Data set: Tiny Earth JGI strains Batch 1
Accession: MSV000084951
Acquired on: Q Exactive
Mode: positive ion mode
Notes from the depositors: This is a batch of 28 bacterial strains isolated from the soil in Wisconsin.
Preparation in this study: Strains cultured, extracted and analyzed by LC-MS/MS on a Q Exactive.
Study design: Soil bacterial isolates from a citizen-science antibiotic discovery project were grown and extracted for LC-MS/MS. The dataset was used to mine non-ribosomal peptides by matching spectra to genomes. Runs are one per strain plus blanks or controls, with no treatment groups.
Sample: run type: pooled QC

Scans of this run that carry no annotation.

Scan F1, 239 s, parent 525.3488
strong (>30%): 70.0670 229.1586
medium (5-30%): 72.0827 84.0828 86.0985 110.0736 129.1047 136.0781 244.1334 244.1697

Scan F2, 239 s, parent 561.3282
strong (>30%): 70.0671
medium (5-30%): 72.0827 84.0828 86.0985 110.0736 129.1047 136.0781 229.1586 244.1334 244.1697

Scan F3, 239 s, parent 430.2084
strong (>30%): 70.0670 229.1585
medium (5-30%): 72.0827 84.0464 84.0828 86.0984 110.0735 129.1046 136.0781 244.1332

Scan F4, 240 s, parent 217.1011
strong (>30%): 70.0668 136.0777 181.0998 197.1314
medium (5-30%): 72.0825 86.0982 116.0726 120.0828 136.0640 144.0830

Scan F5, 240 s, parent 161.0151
strong (>30%): 70.0668 98.9772 136.0776
medium (5-30%): 72.0824 86.0982 116.0725 116.9878 120.0827 136.0639 144.0829

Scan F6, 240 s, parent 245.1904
strong (>30%): 70.0669 136.0779 181.1000
medium (5-30%): 72.0826 86.0983 107.0512 116.0727 120.0829 136.0642 155.0840

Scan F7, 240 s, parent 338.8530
strong (>30%): 70.0670 84.0827 86.0984 129.1046 136.0642 136.0779 229.1584
medium (5-30%): 72.0826 110.0734 116.0728

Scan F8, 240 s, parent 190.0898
strong (>30%): 70.0668 72.0824 86.0982 98.9772 136.0776 181.0997
medium (5-30%): 120.0827 136.0639 144.0829 169.1360

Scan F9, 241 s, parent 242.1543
strong (>30%): 70.0669 86.0983 120.0829 136.0778 181.1000
medium (5-30%): 72.0825 107.0511 116.0727 136.0641 229.1581

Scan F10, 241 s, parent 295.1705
strong (>30%): 70.0668 136.0777 261.1269
medium (5-30%): 72.0825 86.0982 98.0619 107.0511 120.0828 136.0642 155.0838

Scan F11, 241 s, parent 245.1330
strong (>30%): 70.0668 136.0777 181.0998
medium (5-30%): 72.0825 86.0982 107.0510 116.0726 120.0828 136.0641 155.0838

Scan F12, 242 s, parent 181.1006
strong (>30%): 70.0668 72.0824 98.9771 136.0776 181.0997
medium (5-30%): 86.0982 116.0725 136.0639 144.0828 169.1359

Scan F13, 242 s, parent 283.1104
strong (>30%): 70.0669 136.0778 261.1272
medium (5-30%): 72.0825 86.0983 98.0620 107.0512 120.0829 136.0642 229.1582

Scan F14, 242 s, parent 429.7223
strong (>30%): 70.0671
medium (5-30%): 72.0827 84.0464 84.0828 86.0985 110.0736 129.1047 136.0782 229.1586 244.1334

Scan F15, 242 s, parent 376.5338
strong (>30%): 70.0670 84.0828 86.0984 129.1046 136.0781 229.1585
medium (5-30%): 72.0826 110.0735 116.0728 244.1332

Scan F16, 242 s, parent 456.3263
strong (>30%): 70.0670 229.1586
medium (5-30%): 72.0827 84.0464 84.0828 86.0984 110.0735 129.1046 136.0781 244.1333

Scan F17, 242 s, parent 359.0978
strong (>30%): 70.0670 84.0828 86.0984
medium (5-30%): 72.0826 104.0550 110.0735 116.0729 129.1046 136.0781 229.1585

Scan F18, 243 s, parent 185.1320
strong (>30%): 70.0668 72.0824 86.0982 98.9772 136.0776 181.0997
medium (5-30%): 116.0725 116.9878 136.0639 144.0829

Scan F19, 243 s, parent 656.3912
strong (>30%): 70.0671
medium (5-30%): 84.0829 86.0985 110.0736 120.0832 129.1048 136.0782 227.1180 244.1336 317.0864

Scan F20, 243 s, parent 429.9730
strong (>30%): 70.0670 229.1586
medium (5-30%): 72.0827 84.0464 84.0828 86.0984 110.0735 129.1047 136.0781 244.1334

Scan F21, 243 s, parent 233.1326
strong (>30%): 70.0668 136.0776 197.1313
medium (5-30%): 72.0824 86.0982 98.0618 107.0510 136.0641 144.0828 181.0997

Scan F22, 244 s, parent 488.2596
strong (>30%): 70.0671 229.1587
medium (5-30%): 72.0827 84.0464 84.0828 86.0985 110.0736 129.1047 136.0782 244.1335

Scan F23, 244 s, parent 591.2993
strong (>30%): 70.0671
medium (5-30%): 84.0829 86.0985 110.0736 129.1048 136.0782 229.1588 244.1336 244.1698 341.2242

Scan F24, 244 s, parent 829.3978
strong (>30%): 70.0671
medium (5-30%): 84.0829 129.1048 136.0783 203.1064 227.1178 244.1335 275.1552 742.3644 829.3976

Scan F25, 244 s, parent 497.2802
strong (>30%): 70.0671 110.0736 229.1587
medium (5-30%): 72.0827 84.0828 86.0985 129.1047 136.0782 183.1526 244.1334

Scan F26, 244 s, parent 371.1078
strong (>30%): 70.0670 84.0828 86.0984 129.1046 136.0781
medium (5-30%): 72.0826 110.0735 116.0729 120.0831 229.1585

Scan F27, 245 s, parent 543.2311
strong (>30%): 70.0671 229.1588
medium (5-30%): 72.0828 84.0829 86.0985 110.0737 129.1048 136.0783 244.1336 244.1699

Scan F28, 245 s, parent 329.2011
strong (>30%): 70.0670 84.0827 86.0984 129.1046 136.0642 136.0779 229.1584
medium (5-30%): 72.0826 110.0734 116.0728

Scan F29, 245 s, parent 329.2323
strong (>30%): 70.0670 84.0828 86.0985 136.0643 136.0780
medium (5-30%): 72.0827 110.0735 116.0729 129.1046 229.1585

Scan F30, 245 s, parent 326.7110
strong (>30%): 70.0670 84.0828 86.0984 136.0643 136.0780
medium (5-30%): 72.0827 110.0735 116.0729 129.1046 229.1585

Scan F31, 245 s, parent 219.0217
strong (>30%): 70.0668 136.0776 181.0997 197.1313
medium (5-30%): 72.0824 86.0982 116.0725 136.0640 144.0829 169.1360

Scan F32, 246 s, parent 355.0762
strong (>30%): 70.0670 86.0984 136.0781 229.1585
medium (5-30%): 72.0826 84.0827 110.0735 116.0728 120.0830 129.1046

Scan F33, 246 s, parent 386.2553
strong (>30%): 70.0670 136.0781
medium (5-30%): 72.0827 84.0828 86.0984 110.0735 120.0831 129.1046 229.1585 244.1332

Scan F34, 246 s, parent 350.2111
strong (>30%): 70.0670 86.0984 136.0642 136.0779
medium (5-30%): 72.0826 84.0827 110.0734 116.0728 129.1046 229.1584

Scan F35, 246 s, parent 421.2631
strong (>30%): 70.0670 136.0781 229.1585
medium (5-30%): 72.0827 84.0828 86.0984 110.0735 129.1046 227.1175 244.1331

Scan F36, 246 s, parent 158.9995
strong (>30%): 70.0668 72.0824 98.9771 136.0776
medium (5-30%): 86.0981 116.0725 116.9878 136.0639 144.0828 146.0621

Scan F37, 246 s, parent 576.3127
strong (>30%): 70.0671 110.0736
medium (5-30%): 84.0829 86.0985 129.1048 136.0782 227.1177 229.1588 244.1336 244.1698

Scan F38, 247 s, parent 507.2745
strong (>30%): 70.0671 229.1587
medium (5-30%): 72.0827 84.0828 86.0985 110.0736 129.1047 136.0782 244.1335 244.1697

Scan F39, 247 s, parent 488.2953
strong (>30%): 70.0671
medium (5-30%): 72.0827 84.0829 86.0986 110.0736 129.1048 136.0783 229.1588 244.1336 244.1698

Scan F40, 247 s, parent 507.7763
strong (>30%): 70.0671 110.0736 229.1588
medium (5-30%): 72.0827 84.0829 86.0985 129.1048 136.0782 244.1335 244.1698

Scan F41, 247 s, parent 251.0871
strong (>30%): 70.0668 136.0776
medium (5-30%): 72.0824 86.0982 98.0619 107.0510 116.0726 136.0641 155.0838 181.0997

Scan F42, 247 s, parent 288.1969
strong (>30%): 70.0667 136.0775 261.1265
medium (5-30%): 72.0823 84.0825 86.0981 98.0618 107.0509 136.0641 155.0836

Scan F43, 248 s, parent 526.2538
strong (>30%): 70.0670 110.0735 229.1586
medium (5-30%): 72.0827 84.0828 86.0985 129.1047 136.0781 244.1335 244.1696

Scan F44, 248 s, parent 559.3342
strong (>30%): 70.0670 110.0735
medium (5-30%): 84.0828 86.0985 129.1047 136.0782 227.1176 229.1586 244.1335 244.1697

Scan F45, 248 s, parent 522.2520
strong (>30%): 70.0670 110.0735
medium (5-30%): 84.0828 86.0984 129.1046 136.0781 147.1154 229.1586 244.1334 244.1696

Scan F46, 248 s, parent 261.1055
strong (>30%): 70.0670 136.0780
medium (5-30%): 72.0827 84.0828 86.0984 98.0621 107.0513 136.0643 155.0842 181.1003

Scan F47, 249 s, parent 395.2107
strong (>30%): 70.0669 84.0826 110.0733
medium (5-30%): 56.0511 86.0983 129.1044 136.0779 147.1151 229.1582 244.1691

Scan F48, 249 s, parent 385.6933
strong (>30%): 70.0669 84.0826 110.0733
medium (5-30%): 56.0511 72.0825 86.0983 129.1044 136.0778 229.1580 244.1690

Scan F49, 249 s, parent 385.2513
strong (>30%): 70.0669 84.0826 110.0733
medium (5-30%): 56.0511 72.0826 86.0983 129.1044 136.0779 229.1581 244.1691

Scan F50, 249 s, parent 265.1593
strong (>30%): 70.0668 136.0776 261.1266
medium (5-30%): 72.0824 84.0825 86.0982 107.0510 110.0732 136.0642 181.0997

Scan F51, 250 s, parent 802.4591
strong (>30%): 70.0671 84.0829 244.1336
medium (5-30%): 110.0736 129.1048 136.0783 147.0792 227.1180 261.1281 802.4591

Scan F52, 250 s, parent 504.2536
strong (>30%): 70.0670 84.0827 110.0734
medium (5-30%): 86.0984 129.1046 136.0780 147.1153 229.1584 244.1332 244.1695

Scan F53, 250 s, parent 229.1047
strong (>30%): 70.0668 136.0775
medium (5-30%): 72.0824 84.0825 86.0981 107.0509 136.0640 155.0836 181.0996 197.1312

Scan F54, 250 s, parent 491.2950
strong (>30%): 70.0670 84.0827 110.0734 129.1046
medium (5-30%): 86.0984 116.0728 136.0780 229.1584 244.1332 244.1694

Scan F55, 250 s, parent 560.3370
strong (>30%): 70.0670 84.0827 110.0734
medium (5-30%): 86.0984 129.1046 147.1153 217.1371 229.1584 244.1332 244.1694

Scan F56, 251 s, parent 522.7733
strong (>30%): 70.0670 84.0827 110.0734
medium (5-30%): 86.0984 129.1046 147.1153 217.1372 229.1584 244.1333 244.1694

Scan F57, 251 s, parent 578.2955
strong (>30%): 70.0670 84.0827 110.0734 244.1332
medium (5-30%): 86.0984 129.1046 136.0780 147.0789 229.1584 244.1692

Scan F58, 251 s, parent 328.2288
strong (>30%): 70.0668 84.0826 110.0732
medium (5-30%): 86.0982 116.0726 129.1043 136.0639 136.0777 244.1326 244.1688

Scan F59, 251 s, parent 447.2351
strong (>30%): 70.0669 84.0826
medium (5-30%): 86.0983 110.0733 129.1044 136.0779 147.0788 229.1582 244.1329 244.1690

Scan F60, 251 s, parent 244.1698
strong (>30%): 70.0668 136.0776
medium (5-30%): 72.0824 84.0825 86.0982 107.0510 110.0732 129.1042 155.0837 181.0997
